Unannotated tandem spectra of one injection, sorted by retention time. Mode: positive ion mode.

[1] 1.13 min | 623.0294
157.0566:305 182.9716:215 252.9233:206 268.9504:336 278.8521:215 289.9371:188 296.0170:237 311.3157:152 329.9615:175 331.9464:197 334.9155:336 337.2586:197 376.9435:247 389.7983:215 395.9762:215 412.1901:170 421.1081:193 428.1574:215 429.9402:228 431.8341:237 433.2521:184 436.8093:161 446.4965:242 456.0097:179 475.9964:452 477.9812:475 498.0021:251 520.6642:157 531.1760:215 540.0078:452 558.0273:188 570.6639:228 582.7646:197 586.5521:215 602.0486:148 623.0248:999

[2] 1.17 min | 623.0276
133.0782:543 196.0636:554 204.0025:521 229.9143:532 268.9341:510 271.9382:630 296.8795:543 311.9649:391 329.9757:423 331.9582:575 336.9156:423 339.2401:391 349.9628:391 351.9630:564 352.9552:488 391.9873:532 393.9852:500 397.1281:488 410.0339:651 411.9682:564 439.2514:673 450.8080:944 455.5218:413 455.9969:488 459.9787:630 462.2880:641 477.9853:402 478.9235:727 489.8868:510 499.0673:434 540.0092:999 540.9929:554 541.0389:500 549.8687:456 558.0074:564 620.2397:673

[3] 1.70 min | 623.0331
152.0575:408 225.0932:352 265.0916:317 270.9851:281 284.9561:296 289.9395:338 291.9273:408 295.9384:401 321.2098:275 331.9646:387 351.9795:359 352.9477:275 354.9372:373 363.8529:521 393.9806:401 394.9050:310 409.0242:331 413.9637:338 415.9720:324 417.9691:324 422.7904:359 454.8177:359 455.9800:521 455.9950:514 457.9942:288 475.9787:260 477.9973:281 491.8641:352 493.9913:288 530.7500:275 540.0023:999 540.9834:373 541.0201:267 557.9902:359 558.0230:302 623.0259:394

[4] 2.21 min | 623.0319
185.9439:549 229.9414:568 236.8620:549 285.9435:392 289.9946:509 319.9357:539 333.9449:363 349.9665:392 350.2157:363 353.9529:431 363.9059:539 393.9641:402 395.9603:363 400.1442:490 414.9510:441 416.9659:500 442.0512:852 452.5103:509 456.0479:411 456.9823:421 476.0350:411 477.9974:559 480.9571:500 498.1307:431 516.0887:500 525.5104:451 540.0011:980 541.0296:696 557.1640:392 558.0230:470 559.0189:549 561.4560:411 562.2335:470 569.8711:647 620.8883:617 623.0317:999

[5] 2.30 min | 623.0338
135.0022:459 188.0669:396 214.0953:414 227.0719:504 243.9351:468 249.0782:486 254.9887:423 265.9565:468 311.9474:459 331.9828:468 333.9487:405 350.3944:468 351.9589:549 358.8389:396 359.9430:531 364.2247:432 371.9586:360 392.8104:486 395.9605:666 413.9734:702 415.9681:423 424.0258:360 433.1116:360 455.4031:486 475.9777:585 477.9748:576 487.8476:468 499.2318:639 518.9423:432 540.0092:999 542.0197:423 558.0062:513 583.4897:729 584.9310:405 607.5042:441 621.4335:360

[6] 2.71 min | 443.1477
86.0101:62 112.0928:77 127.0819:58 130.9974:62 133.0965:65 155.0799:64 158.1121:87 166.0552:56 179.9432:63 189.0852:79 189.1151:61 211.1128:63 220.0873:62 225.1141:66 233.0678:999 234.0709:136 235.0758:65 251.0710:112 264.1021:63 266.8811:72 267.8789:79 270.1578:65 282.8728:73 289.9810:62 299.1889:66 300.0697:59 316.1144:67 323.2508:64 325.0222:62 331.1393:64 343.3456:81 345.1786:60 351.1164:56 399.8089:59 411.1455:63 437.2248:65

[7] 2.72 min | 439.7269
112.9721:109 127.0845:160 142.0530:124 155.0821:190 156.0791:96 167.1235:117 181.0729:111 187.1167:96 211.9454:137 215.0182:96 225.0902:120 226.1143:103 233.0677:999 234.0802:113 262.1514:145 266.0796:90 267.0175:98 268.1327:109 273.1293:90 274.1058:92 277.0956:94 286.1432:124 290.0962:143 313.2054:92 324.6640:120 327.1884:111 327.2227:115 345.6884:90 356.1852:94 374.9239:88 400.8404:90 405.0539:96 405.0939:130 411.2180:109 418.1763:119 429.6971:98

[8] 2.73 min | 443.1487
84.0762:138 104.0495:126 110.0711:112 112.0823:94 129.1003:104 131.9935:118 152.0869:126 155.0031:94 155.0873:124 157.0914:94 167.1173:102 186.0740:108 189.0932:136 200.0441:108 211.9107:108 213.1161:114 233.0669:999 234.0741:126 245.0788:98 246.1535:140 249.1534:98 250.1207:94 257.1260:96 258.1406:126 279.1608:134 282.0276:104 283.0366:120 285.0836:169 294.0810:106 300.1213:94 335.0318:132 344.1877:136 346.1689:98 356.2077:106 370.2379:106 383.0345:151

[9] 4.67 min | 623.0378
88.0779:653 110.0711:615 131.9570:640 203.0383:602 221.0586:704 232.0925:730 244.9450:615 247.9532:819 263.0985:589 264.1474:589 280.0982:781 310.0929:640 331.9392:717 335.0101:922 339.1595:627 357.1200:666 372.9022:576 375.9754:960 391.8732:717 393.9668:768 395.0235:999 402.9524:896 449.8503:666 457.9346:653 468.0025:640 473.8214:627 475.9309:666 476.0157:858 477.9956:871 513.0586:627 518.3219:884 539.9985:999 558.0121:730 559.0142:679 612.7723:653 623.0362:819

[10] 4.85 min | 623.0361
97.0465:545 136.0621:571 175.0337:831 229.1585:688 236.9203:688 239.7866:675 255.0364:909 267.0469:649 277.0163:740 292.9268:766 306.8533:662 311.0108:714 321.0176:688 324.9114:791 333.8979:649 361.2075:662 367.1059:610 389.0807:610 425.1276:688 442.9295:688 452.9927:597 455.9969:779 457.0208:882 457.9731:610 466.9541:753 475.9968:584 477.9909:999 478.9893:597 486.1589:610 486.3079:714 540.0102:999 544.4800:623 558.0017:753 570.9776:584 584.2679:844 619.2454:844

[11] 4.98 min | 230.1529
46.9994:92 84.0397:61 103.0543:207 105.0658:107 120.0461:107 130.0615:88 131.0679:60 144.0688:86 148.0883:48 154.0617:64 158.0559:170 159.0657:999 159.1033:106 160.0685:67 162.0555:63 169.0527:78 170.9160:66 171.0876:97 172.0736:245 173.0811:75 174.0880:78 174.1274:34 175.1177:97 180.0258:127 183.1140:61 186.0875:75 196.1470:46 228.1333:128 230.1513:577

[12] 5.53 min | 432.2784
165.0295:152 167.1455:281 196.0690:221 200.1593:221 215.1783:262 222.1207:244 237.1372:193 240.2266:239 241.1517:198 247.0461:253 253.0084:152 260.1689:299 305.0830:281 311.8312:161 313.2122:216 340.1190:161 343.1464:207 347.1198:110 355.2589:318 363.1097:226 373.2358:179 382.3071:147 388.8488:115 400.0922:124 405.2496:239 424.1808:156 425.8117:138 432.2795:999

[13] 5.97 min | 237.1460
78.8824:65 91.0542:48 92.0524:55 92.9567:53 98.9729:46 119.0910:52 122.0528:44 125.0377:52 126.9678:46 137.0957:58 139.9992:62 140.0510:34 144.0881:51 152.0549:69 153.0542:48 155.0650:44 165.0679:46 166.0654:35 167.0723:72 168.0719:91 170.0563:55 178.0549:93 179.0612:206 180.0679:182 181.0678:40 192.0684:75 193.0770:592 194.0836:999 195.0924:250 197.0695:54 204.0534:57 207.0501:35 210.0742:44 215.0647:73 226.0781:45 226.1142:61

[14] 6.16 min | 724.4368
143.1210:73 265.0331:88 270.1184:63 307.1802:74 309.1657:94 311.3119:74 312.1858:83 313.3142:63 339.2764:76 354.1994:68 387.0751:141 390.2650:80 394.3162:81 401.1823:77 405.9101:86 407.0483:63 409.1283:63 422.6837:100 437.1949:999 437.2785:93 438.1918:314 439.1905:143 453.1662:64 453.1994:76 458.0958:86 475.0852:81 487.8557:76 511.2857:61 518.0046:61 550.3576:84 574.5541:77 574.6256:61 577.1060:101 578.5060:80 668.2366:66 703.2021:64

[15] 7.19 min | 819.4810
156.0417:108 159.9619:136 175.0387:201 175.1465:143 184.0742:999 185.0757:129 186.0773:115 224.0147:119 233.2201:119 249.8942:164 274.0891:126 278.9215:147 295.1624:133 315.1853:110 399.1749:133 405.1416:136 421.1485:110 421.2301:627 422.2415:220 423.2437:140 459.1132:119 492.0532:131 501.0270:133 509.3234:150 515.1539:112 552.1684:124 633.5638:126 633.6271:117 649.1724:112 657.2755:152 675.6122:122 693.8456:115 695.6375:140 724.8513:110 735.3515:187 779.5719:108

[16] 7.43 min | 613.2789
216.1303:128 247.1152:93 267.2548:95 271.1292:107 271.1620:107 282.1780:97 301.1407:934 302.1452:147 303.2301:153 305.2015:97 315.1999:112 326.2025:126 327.2324:126 329.0196:103 333.1950:126 333.2368:135 334.0722:99 334.1620:97 335.1268:999 335.1792:244 335.2151:244 335.2904:143 336.1270:303 336.1786:111 336.2234:168 337.1269:193 337.1745:139 338.1856:118 338.2492:99 339.1451:250 340.1598:130 359.8940:97 395.0355:109 425.4063:151 457.2418:111 590.4775:139

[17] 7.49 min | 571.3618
94.8871:53 133.1082:85 135.0854:67 149.0233:999 192.1396:60 205.0855:374 206.1061:87 223.0900:61 229.0653:62 230.1014:61 243.0977:53 243.1225:51 279.1605:280 280.1629:73 282.2784:60 291.1854:66 291.2310:81 293.1685:59 293.2043:359 293.2570:59 294.2180:94 297.0579:64 300.1630:53 301.1404:377 302.1491:159 324.1703:61 336.0007:60 337.1531:59 347.2131:61 357.2481:57 367.2587:65 387.0094:77 398.1312:59 553.2864:54 569.2692:54 569.5348:55

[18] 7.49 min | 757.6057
99.1195:111 104.1085:116 125.0001:111 126.0536:105 140.0630:159 164.0049:159 184.0726:999 288.1193:111 301.1374:140 338.2270:146 347.2612:118 363.2544:111 377.2372:113 382.8599:107 390.2972:936 391.2946:366 410.1228:161 421.2472:116 423.2650:109 449.1933:111 449.4209:120 459.1609:107 467.2336:168 479.2372:129 481.5244:111 493.0997:120 501.2371:107 504.4330:116 527.3251:144 528.3196:137 561.2917:111 618.3506:111 619.3198:107 664.6202:148 695.5182:113 755.5306:146

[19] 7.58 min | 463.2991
121.0579:74 129.0571:109 140.0651:105 149.1303:78 156.0765:102 164.9249:69 184.0756:72 190.9592:100 195.0628:96 198.0754:96 204.0364:83 207.1030:94 222.9659:74 224.0952:72 235.1061:76 238.9959:72 241.1210:80 241.1426:67 252.1711:80 264.2701:71 271.1552:63 273.1062:72 276.1301:83 277.2113:94 285.1809:87 313.1033:74 325.3268:102 327.2262:102 344.2041:69 357.2476:89 359.0457:69 361.1467:91 375.3011:89 419.1360:83 442.2558:72 463.3015:999

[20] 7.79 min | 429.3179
98.0025:82 121.0733:82 133.0760:82 138.0961:74 149.0285:100 149.0552:73 160.0803:125 165.0910:81 172.0720:81 173.0015:73 174.1538:71 174.9338:71 225.0129:78 231.1518:97 250.0706:90 268.2729:90 279.0979:85 279.7425:116 284.1750:79 290.1607:74 290.2453:90 293.2093:76 301.1866:97 301.2108:89 309.2815:79 311.2938:89 320.0959:93 323.0938:112 324.3290:409 325.3271:321 397.2352:93 403.3278:93 413.2726:73 426.4566:95 427.2040:81 429.3192:999

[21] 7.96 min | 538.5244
124.0882:129 131.0542:157 180.8963:116 184.0755:148 184.9828:143 186.9589:125 203.0212:136 227.0357:125 238.0841:127 242.2922:120 252.2696:127 253.2731:268 256.9889:148 259.9737:125 263.1976:129 264.2697:999 265.2722:361 266.2773:204 269.0806:143 270.1479:120 282.1544:136 282.2703:182 283.2881:204 289.1184:114 291.2318:118 301.1586:145 309.2289:118 327.2261:114 365.8307:116 368.1369:111 419.1522:123 447.9801:120 465.9532:134 483.1695:123 536.3235:134 536.4571:114

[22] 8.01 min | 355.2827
91.0558:291 93.0852:291 95.0884:344 98.0674:301 99.0640:218 113.0947:272 135.1176:286 145.1076:233 153.1452:252 154.9957:218 159.0667:703 169.1897:170 172.0735:475 172.1032:243 173.0836:684 174.0960:272 182.0773:233 184.0810:369 185.9981:398 213.1161:252 216.8613:204 225.1051:179 228.1350:252 242.1531:199 256.1007:315 271.1094:170 286.1115:247 299.1270:194 307.8497:199 310.3484:243 313.2054:213 319.2640:252 321.2775:247 324.3202:199 325.3269:199 355.2827:999

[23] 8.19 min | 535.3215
82.0635:106 109.0994:104 121.1017:144 129.0866:138 132.1100:157 133.1081:129 161.0954:110 211.2053:119 215.1320:123 219.1330:112 237.1620:123 252.2658:170 256.2695:108 264.2711:929 276.1964:102 279.1460:100 279.9020:115 282.2885:153 285.2986:117 301.1451:131 307.2363:112 321.2371:127 332.0733:125 333.9922:119 344.2265:134 345.2378:102 357.8943:131 359.0384:127 377.8008:136 387.2907:112 408.1203:104 409.0645:123 409.3540:110 493.2672:115 502.4925:104 535.3229:999

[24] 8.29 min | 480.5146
69.9608:150 106.0667:195 107.0454:147 111.0473:104 149.0358:120 155.9923:156 168.0464:120 169.0115:118 184.0747:165 195.0741:111 207.0117:150 207.1433:106 209.0099:143 223.0651:197 225.0376:134 225.0666:134 227.1918:116 228.2314:165 230.2431:104 254.2814:188 256.2643:231 256.2982:118 257.2697:236 265.1694:111 272.1219:111 281.0739:118 332.1350:120 339.0097:134 340.4165:104 345.2121:116 362.1905:122 404.2025:113 443.1597:120 457.2801:111 457.9774:138 480.5180:999

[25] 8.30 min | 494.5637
125.0734:103 130.0527:131 145.8689:95 167.1020:103 169.0011:146 184.0744:121 191.1764:136 202.2008:140 208.9380:89 229.1283:105 231.2122:117 231.9926:131 241.1088:144 245.1349:123 267.1670:99 268.2663:91 268.2989:99 270.3181:105 271.3092:89 286.3033:99 291.0043:91 294.1868:107 308.1952:93 321.1921:121 333.1935:97 347.0499:103 363.2541:97 413.3313:281 414.3315:135 433.3681:107 447.2656:91 459.8266:101 479.5415:99 491.3090:142 492.3041:214 494.5622:999

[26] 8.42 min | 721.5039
95.0477:126 98.0634:121 109.1006:117 130.1569:142 139.1093:124 153.1255:180 184.0726:999 200.1738:128 207.1316:121 243.2493:121 264.2798:124 266.1638:117 291.2381:134 313.0330:119 321.2453:124 331.2405:128 335.0681:121 336.2335:124 339.3754:130 340.7610:121 345.0972:126 347.0163:130 347.2577:128 351.2393:178 351.2653:134 370.2658:124 378.3272:140 390.2867:126 391.2775:212 395.2130:119 421.3527:149 427.2487:130 542.4883:130 572.6026:121 577.5266:285 721.5070:995

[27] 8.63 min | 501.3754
106.0646:91 107.0836:116 111.0430:107 121.0142:133 132.1123:93 135.1130:101 151.0737:93 177.1623:86 181.0836:105 184.0785:99 192.0761:131 194.9297:110 195.1184:99 213.1249:124 223.1441:137 233.1900:91 235.0667:129 253.0055:105 254.2242:99 272.1545:114 293.9243:114 307.2223:107 321.2241:95 323.1686:126 355.1806:103 371.1424:97 377.2755:116 428.2562:91 439.2180:99 454.2923:124 455.3181:124 483.3446:95 499.2449:89 499.3249:95 499.7203:118 501.3739:999

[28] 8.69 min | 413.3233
70.9134:113 87.0994:125 111.1176:119 117.0694:117 121.0996:113 123.0873:135 137.1331:111 146.0996:111 147.0791:131 159.1236:119 166.1040:131 169.1279:115 177.1333:135 179.1097:107 182.9153:115 184.0697:91 195.9274:93 199.9348:93 200.0950:97 230.2521:113 232.1078:105 263.2309:127 264.2769:157 291.2724:93 298.1105:103 307.2678:119 312.1934:93 369.2762:95 383.2450:105 388.2186:141 393.1218:91 394.4235:91 396.4156:107 411.3877:107 411.4703:95 413.3235:999

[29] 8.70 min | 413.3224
91.0539:74 95.0517:71 106.9899:65 122.1035:55 124.9956:53 127.1113:59 135.1154:72 144.0763:57 145.0921:51 170.8772:66 184.0693:116 194.1894:53 211.1418:64 215.0911:81 217.1132:56 219.1742:60 228.2175:52 229.8721:61 243.0573:67 264.2509:55 267.2905:59 292.0938:57 292.2875:69 312.1967:58 321.2740:57 343.0400:59 343.3052:86 361.2150:68 371.2574:76 373.2632:68 375.3360:57 378.4115:81 394.0562:66 411.2795:57 411.4727:65 413.3228:999

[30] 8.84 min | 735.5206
70.0539:37 86.0949:37 95.0865:44 133.0851:36 138.0559:35 157.1039:38 162.1188:34 173.1740:38 184.0721:999 185.0747:155 186.0788:61 194.0564:33 211.1302:34 251.1214:36 305.2361:38 323.2436:33 333.2732:34 340.2769:34 351.2766:35 357.2702:34 363.2199:32 373.2784:33 395.2881:78 399.3295:35 407.3013:44 429.2439:38 433.2976:34 457.3265:37 460.3368:34 466.5212:32 577.5077:35 684.1155:40 696.3145:33 724.2260:43 732.5875:50 735.5212:517

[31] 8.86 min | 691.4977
89.0534:42 109.1056:51 110.8566:47 177.1093:44 184.0715:417 185.0703:101 221.1088:51 227.1317:45 251.1750:43 260.0540:45 282.1712:50 291.1907:45 295.1353:57 305.2777:54 309.2568:52 322.2116:62 323.2186:45 349.2528:42 361.3168:42 364.9494:53 367.2627:45 373.2640:43 377.2651:48 377.3024:45 378.3282:51 392.3494:47 399.0038:49 453.3309:48 454.7838:52 518.3896:43 551.0018:48 552.4818:45 613.6779:43 644.5320:44 689.4754:45 691.4977:999

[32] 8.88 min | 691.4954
133.0866:69 141.1234:79 177.1146:58 184.0725:445 212.9710:80 227.1616:55 233.1960:72 245.9944:60 265.2792:56 282.2783:52 299.7082:53 307.2396:60 307.3092:65 329.2573:62 331.1934:64 342.2634:75 344.0161:59 351.2686:66 353.0408:89 361.2676:65 369.2605:63 375.2779:63 389.1939:58 389.3194:67 390.3202:67 391.2003:55 391.2722:53 402.1825:73 449.2390:72 495.3306:67 512.3427:64 622.7815:61 638.2893:64 675.3416:58 689.4965:106 691.4941:999

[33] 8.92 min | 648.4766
81.0653:136 146.9102:136 155.1615:136 191.0553:147 209.0815:122 225.1349:118 253.2678:138 264.2672:288 265.0235:136 265.2748:208 275.2027:120 282.2793:145 283.2941:163 303.1973:136 305.2606:152 305.2880:168 312.8360:143 317.2037:115 327.1039:131 336.2545:120 349.2453:143 350.2666:174 351.2504:134 362.2808:145 394.3243:115 410.6900:122 428.2929:138 438.4891:156 449.2769:127 467.4176:156 543.2740:131 551.4916:138 624.8269:150 645.4568:172 646.6226:122 648.4736:999

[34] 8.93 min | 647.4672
74.0422:58 127.0955:73 133.0805:58 135.0206:69 175.0862:61 179.0324:69 179.1122:62 206.1316:63 247.0931:80 264.2729:186 265.1466:66 265.2728:73 279.1575:65 293.1682:65 319.2569:95 333.1716:66 333.2683:60 335.1273:59 349.2454:62 349.2714:59 358.2402:83 361.2715:69 363.2697:61 365.2532:110 366.2911:60 374.2891:59 390.2940:63 432.3506:74 460.4007:66 506.3898:66 544.2523:62 551.3845:70 559.1411:74 631.6478:60 645.4164:67 647.4713:999

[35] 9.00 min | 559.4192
124.0550:93 124.9288:119 143.1020:75 158.9629:100 161.0953:88 165.1164:83 184.0732:120 189.0466:92 190.0949:92 211.0636:92 235.1396:92 252.1303:114 253.9769:83 259.2755:115 275.1169:115 281.0403:105 281.1003:100 288.1897:85 289.2063:81 303.1627:102 303.7791:112 322.2650:80 327.0787:107 355.0680:78 371.1536:107 371.2455:119 397.3536:78 398.3924:87 405.3418:80 437.3535:78 438.9970:83 445.5181:93 513.4276:76 517.3209:293 545.3238:109 559.4202:999

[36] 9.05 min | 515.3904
83.0857:76 86.0967:81 95.0823:76 98.0535:76 110.0647:69 112.0884:78 141.1657:76 182.1897:86 184.0619:92 186.0738:69 187.0892:78 191.1431:86 205.1251:69 212.0899:69 220.0959:78 236.9688:72 257.2426:122 258.2475:122 260.1626:71 261.2635:96 264.2407:88 287.1712:71 340.1958:95 344.3218:86 368.0541:78 377.0973:88 381.3087:83 395.3587:91 401.3016:88 419.8480:75 466.3190:99 470.4130:82 492.1279:76 499.1864:81 513.5082:88 515.3905:999

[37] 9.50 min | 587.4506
97.0994:120 101.0504:127 111.0494:97 121.1018:94 122.0684:120 135.1016:123 184.0785:230 195.0769:99 207.1261:114 224.0211:95 227.1993:92 231.1525:90 240.1007:133 247.1152:90 247.1621:88 260.1600:105 261.1645:125 261.2545:94 301.1349:90 304.3653:109 305.2398:105 310.2297:94 337.2115:92 347.2856:116 348.2249:88 367.3307:122 440.0519:112 446.2953:90 467.2807:92 539.4823:101 568.9751:90 574.3408:107 584.4891:97 585.4313:92 585.4843:90 587.4468:999

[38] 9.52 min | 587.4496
97.0289:106 106.0667:100 121.0406:87 124.0884:82 143.0832:101 159.0659:110 162.0784:113 164.0252:82 179.0326:82 184.0839:110 191.1435:101 206.1461:101 209.1105:80 245.1786:87 261.1758:80 267.1184:93 291.1503:88 301.1377:87 304.6879:110 307.2225:96 308.2372:80 312.3128:111 323.2618:88 327.2949:85 341.2239:96 349.1380:88 384.7641:88 411.1015:83 420.6761:96 435.3153:92 446.3078:82 543.4587:144 569.1553:113 585.4227:88 585.4987:98 587.4481:999

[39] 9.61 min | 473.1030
101.0721:147 116.0515:450 117.0605:166 118.0843:163 121.0118:135 128.1410:135 132.1006:144 145.0775:142 148.1171:175 153.0983:135 157.0986:123 160.0649:175 165.0983:135 166.1292:125 172.1138:999 173.1190:227 174.1114:123 175.1095:135 207.2114:253 228.2411:170 267.1762:123 268.0263:166 274.1350:156 286.0299:265 286.0394:144 286.0486:140 349.0369:140 390.9562:170 391.3698:133 428.3582:125 470.4545:128 471.1090:383 471.3273:331 471.3734:163 471.3878:175 473.1034:495

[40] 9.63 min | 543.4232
95.0846:120 130.9201:80 133.0851:93 137.1260:93 144.0715:105 149.0235:113 184.0769:91 196.9581:90 215.0882:103 222.1386:96 225.1022:85 227.0299:101 239.1436:83 245.0975:95 256.2614:88 259.0965:110 270.2309:146 273.1458:111 277.0393:118 279.0712:110 322.8435:80 360.3805:78 380.7427:93 389.3628:101 392.2549:101 394.2574:81 405.1900:81 405.3060:78 415.3884:75 438.4976:96 459.4630:76 497.3525:85 500.4448:86 541.3352:76 541.3940:163 543.4227:999

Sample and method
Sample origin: Pseudomonas aeruginosa
Mass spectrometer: maXis
Strain: PACF09
Treatment: bicarbonate
Data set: Bicarbonate and Pseudomonas 3D
